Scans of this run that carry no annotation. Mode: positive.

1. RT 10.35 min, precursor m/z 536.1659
strong (>30%): 91.058 167.055 299.061
medium (5-30%): 73.047 114.073 149.045 266.998 281.050 283.030 344.975

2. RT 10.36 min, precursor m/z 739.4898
strong (>30%): 575.428 739.482
medium (5-30%): 308.148 463.304
weak (<5%): 96.052 425.355 534.580 555.994 589.952 639.437

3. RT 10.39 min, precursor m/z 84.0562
strong (>30%): 56.050 57.054 84.056
weak (<5%): 67.030 67.055

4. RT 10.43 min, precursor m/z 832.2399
strong (>30%): 73.047 91.058 114.073 167.055 239.095 285.009 299.061 355.069
medium (5-30%): 149.045 225.042

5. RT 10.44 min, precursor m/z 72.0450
strong (>30%): 55.055 57.058 72.045
medium (5-30%): 55.019 56.050 70.066

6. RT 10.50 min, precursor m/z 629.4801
strong (>30%): 250.062 306.125 362.187 418.251 474.313 530.375 586.438
medium (5-30%): 57.071 70.938 170.036

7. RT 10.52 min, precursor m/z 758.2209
strong (>30%): 73.047 91.058 114.073 167.055 225.042 299.061
medium (5-30%): 149.045 239.095 359.028 429.088

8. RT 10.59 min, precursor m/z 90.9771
strong (>30%): 62.982 73.084

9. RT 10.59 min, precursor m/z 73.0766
strong (>30%): 56.050 73.077

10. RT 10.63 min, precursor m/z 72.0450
strong (>30%): 55.055 57.058 72.045
medium (5-30%): 55.019 56.050
weak (<5%): 53.039 70.066

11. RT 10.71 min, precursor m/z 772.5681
strong (>30%): 335.219 391.281 772.568
medium (5-30%): 231.849 519.367
weak (<5%): 60.924 222.161 223.095 279.155 595.523

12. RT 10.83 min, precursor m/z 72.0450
strong (>30%): 55.055 57.058 72.045
medium (5-30%): 55.019 56.050 70.066

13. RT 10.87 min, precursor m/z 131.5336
strong (>30%): 86.097
weak (<5%): 70.940

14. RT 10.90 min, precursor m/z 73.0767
strong (>30%): 56.050 73.077

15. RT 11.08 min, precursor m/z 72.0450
strong (>30%): 55.055 57.058 72.045
medium (5-30%): 55.019 56.050

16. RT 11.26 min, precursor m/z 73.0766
strong (>30%): 56.050 73.077

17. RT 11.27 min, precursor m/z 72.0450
strong (>30%): 55.055 57.058 72.045
medium (5-30%): 55.019 56.050 70.066

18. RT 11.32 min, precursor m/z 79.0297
strong (>30%): 52.019
medium (5-30%): 79.030

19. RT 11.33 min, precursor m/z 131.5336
strong (>30%): 86.097

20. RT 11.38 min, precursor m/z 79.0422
strong (>30%): 52.019
medium (5-30%): 79.042

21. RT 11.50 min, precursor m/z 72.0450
strong (>30%): 55.055 57.058 72.045
medium (5-30%): 55.019 56.050

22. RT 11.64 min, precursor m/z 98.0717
strong (>30%): 98.072
medium (5-30%): 56.050 57.045 71.061 81.045
weak (<5%): 54.035 57.054 70.066 71.069 81.053

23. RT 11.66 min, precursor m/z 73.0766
strong (>30%): 56.050 73.077

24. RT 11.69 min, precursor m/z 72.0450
strong (>30%): 55.055 57.058 72.045
medium (5-30%): 55.019 56.050 70.066
weak (<5%): 53.039

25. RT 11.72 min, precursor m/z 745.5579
strong (>30%): 745.557
medium (5-30%): 409.182 521.307 633.433
weak (<5%): 73.051 115.949 116.932 227.239 481.028 504.455

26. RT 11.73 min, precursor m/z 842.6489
strong (>30%): 842.643
medium (5-30%): 376.136 394.146 488.259 506.271 618.397 730.517
weak (<5%): 212.233 600.385

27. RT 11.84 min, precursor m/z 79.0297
strong (>30%): 52.019
medium (5-30%): 79.030

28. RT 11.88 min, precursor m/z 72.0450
strong (>30%): 55.055 57.058 72.045
medium (5-30%): 55.019 56.050
weak (<5%): 70.066

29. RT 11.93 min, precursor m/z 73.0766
strong (>30%): 56.050 73.077

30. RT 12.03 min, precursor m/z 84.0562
strong (>30%): 56.050 57.054 84.056

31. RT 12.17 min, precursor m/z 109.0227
strong (>30%): 86.007
medium (5-30%): 74.998 77.002 95.012 98.014 109.023

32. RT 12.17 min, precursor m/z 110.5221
strong (>30%): 87.004
medium (5-30%): 72.938 77.999 88.005 96.010 97.010
weak (<5%): 99.014

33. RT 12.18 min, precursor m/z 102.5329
strong (>30%): 56.965 79.018
medium (5-30%): 70.013 88.023

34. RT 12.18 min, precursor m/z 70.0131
strong (>30%): 55.299 60.214

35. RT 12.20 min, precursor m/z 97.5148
strong (>30%): 56.965

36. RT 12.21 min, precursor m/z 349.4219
strong (>30%): 84.960 158.928 176.938 232.928 248.900 250.938
medium (5-30%): 192.911 204.933 214.917 255.943

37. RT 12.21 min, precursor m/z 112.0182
strong (>30%): 89.002 98.008
medium (5-30%): 70.942 112.018

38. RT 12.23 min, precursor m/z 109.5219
strong (>30%): 87.004
medium (5-30%): 72.938 77.999 96.010

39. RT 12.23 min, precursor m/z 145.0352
strong (>30%): 62.930 121.966 122.019
medium (5-30%): 103.956 145.035

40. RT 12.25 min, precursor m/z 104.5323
strong (>30%): 60.958 81.015
medium (5-30%): 72.009 90.020

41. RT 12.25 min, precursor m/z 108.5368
strong (>30%): 86.007
medium (5-30%): 70.942 77.002 95.012

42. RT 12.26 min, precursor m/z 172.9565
strong (>30%): 122.019 132.003 150.014
medium (5-30%): 90.904 99.004 104.009 131.930 145.035 149.940 172.956

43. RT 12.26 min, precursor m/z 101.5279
strong (>30%): 56.965 79.018
medium (5-30%): 70.013 88.023

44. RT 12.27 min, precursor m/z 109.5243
strong (>30%): 87.004
medium (5-30%): 77.999 96.010
weak (<5%): 72.938

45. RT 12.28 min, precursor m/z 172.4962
strong (>30%): 99.004 122.019 132.004 150.014
medium (5-30%): 88.953 90.904 130.966 145.035 148.977 149.940

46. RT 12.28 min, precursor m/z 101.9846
strong (>30%): 56.965 79.018
medium (5-30%): 70.013 88.024

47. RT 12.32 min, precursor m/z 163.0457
strong (>30%): 140.030 163.046
medium (5-30%): 84.960 122.019 138.034 139.982
weak (<5%): 116.966

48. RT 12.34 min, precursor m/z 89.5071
strong (>30%): 72.081 87.004
medium (5-30%): 72.938
weak (<5%): 55.055 72.045 75.016

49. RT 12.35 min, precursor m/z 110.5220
strong (>30%): 87.004
medium (5-30%): 72.938 77.999 88.005 96.010 97.010
weak (<5%): 56.965 88.023 90.948

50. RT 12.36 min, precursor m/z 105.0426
strong (>30%): 60.958
medium (5-30%): 79.055 81.015 90.020 95.049 105.045
weak (<5%): 62.926

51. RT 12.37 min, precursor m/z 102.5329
strong (>30%): 56.965 79.018
medium (5-30%): 70.013 88.023

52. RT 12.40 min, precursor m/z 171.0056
strong (>30%): 88.953
medium (5-30%): 97.008 106.963 120.024 124.974 129.979 130.008 147.990 148.018
weak (<5%): 72.045

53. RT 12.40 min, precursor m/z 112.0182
strong (>30%): 89.002 98.007
medium (5-30%): 56.965 61.040 70.942 77.013
weak (<5%): 77.017 88.004 107.013

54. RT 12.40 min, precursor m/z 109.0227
strong (>30%): 86.007
medium (5-30%): 56.965 67.055 74.998 77.002 95.012 98.014
weak (<5%): 70.942 109.023

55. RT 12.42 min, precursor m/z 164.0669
strong (>30%): 100.025 141.024
medium (5-30%): 82.014 84.960 113.964 118.035 123.041 140.030 140.982 141.034

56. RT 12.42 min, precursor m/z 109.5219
strong (>30%): 87.004
medium (5-30%): 77.999 96.010
weak (<5%): 86.007

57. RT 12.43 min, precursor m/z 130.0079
strong (>30%): 97.008 120.024
medium (5-30%): 78.998 84.045 88.953
weak (<5%): 102.013 106.963 130.008

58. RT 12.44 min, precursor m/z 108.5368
strong (>30%): 86.007
medium (5-30%): 56.966 67.055 77.002 85.007 95.012
weak (<5%): 70.942

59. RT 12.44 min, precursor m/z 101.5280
strong (>30%): 56.965 79.018
medium (5-30%): 70.013 88.023

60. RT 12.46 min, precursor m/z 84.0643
strong (>30%): 56.050

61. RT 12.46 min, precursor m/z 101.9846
strong (>30%): 56.965 79.018
medium (5-30%): 70.013 88.023

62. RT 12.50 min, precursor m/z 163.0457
strong (>30%): 139.982 140.030 163.046
medium (5-30%): 80.946 84.960 116.966 122.019 138.034
weak (<5%): 98.956

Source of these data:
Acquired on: Q Exactive Plus
Preparation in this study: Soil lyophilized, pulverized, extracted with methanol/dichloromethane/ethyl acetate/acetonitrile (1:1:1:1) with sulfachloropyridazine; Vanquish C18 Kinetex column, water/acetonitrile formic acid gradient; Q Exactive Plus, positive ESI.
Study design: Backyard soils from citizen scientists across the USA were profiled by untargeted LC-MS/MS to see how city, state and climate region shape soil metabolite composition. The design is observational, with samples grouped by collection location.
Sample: extract: methanol/dichloromethane/ethyl acetate/acetonitrile 1:1:1:1; method: C18 reverse phase, positive mode, Q Exactive Plus; state: NC; material: backyard soil; setting: city: Wilmington
Project: Universtiy of Oklahoma USA soils 2019
Keywords: soil, citizen science
MassIVE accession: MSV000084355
